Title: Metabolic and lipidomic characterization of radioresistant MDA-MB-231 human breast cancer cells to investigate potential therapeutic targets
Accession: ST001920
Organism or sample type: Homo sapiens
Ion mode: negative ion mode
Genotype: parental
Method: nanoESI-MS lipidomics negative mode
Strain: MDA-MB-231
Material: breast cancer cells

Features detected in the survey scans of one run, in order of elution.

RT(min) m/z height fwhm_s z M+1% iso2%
1.73 1013.5 2.7e3 4 - - -
1.73 1092.3 2.5e3 1 - - -
1.73 774.7 2.5e3 3 - - -
1.73 883.8 2.2e3 1 - - -
1.73 808.3 5.3e3 9 1 56 -
1.73 578.4 3.9e3 1 - - -
1.73 590.2 3.8e3 5 - - -
1.73 648.3 2.7e3 3 - - -
1.73 614.9 2.5e3 5 - - -
1.73 732.5 2.5e3 2 1 63 -
1.73 1064.4 2.4e3 4 - - -
1.73 549.5 2.4e3 3 - - -
1.73 1037.5 2.3e3 2 - - -
1.74 510.2 3.8e3 13 - - -
1.74 560.3 3.7e3 1 - - -
1.74 566.9 3.7e3 1 - - -
1.74 580.2 3.7e3 4 - - -
1.74 834.6 3.7e3 5 - - -
1.74 818.6 2.8e3 1 - - -
1.74 614.9 2.8e3 10 - - -
1.74 844.7 2.2e3 2 - - -
1.74 642.1 2.2e3 4 - - -
1.74 718.6 5.1e3 7 1 67 -
1.74 596.4 5.1e3 4 - - -
1.74 613.1 4.4e3 9 - - -
1.74 861.5 4.4e3 2 - - -
1.74 775.5 3.2e3 5 - - -
1.74 577.2 3.0e3 21 - - -
1.74 804.5 2.7e3 2 - - -
1.74 626.1 2.4e3 4 - - -
1.74 553.2 2.3e3 6 - - -
1.74 633.9 2.2e3 5 - - -
1.74 1012.5 2.1e3 4 - - -
1.74 629.9 2.1e3 3 - - -
1.74 759.1 3.8e3 9 - - -
1.74 511.2 5.3e3 7 - - -
1.74 612.7 4.9e3 2 - - -
1.74 588.7 3.3e3 2 - - -
1.74 550.4 3.2e3 3 - - -
1.74 552.3 3.0e3 5 - - -
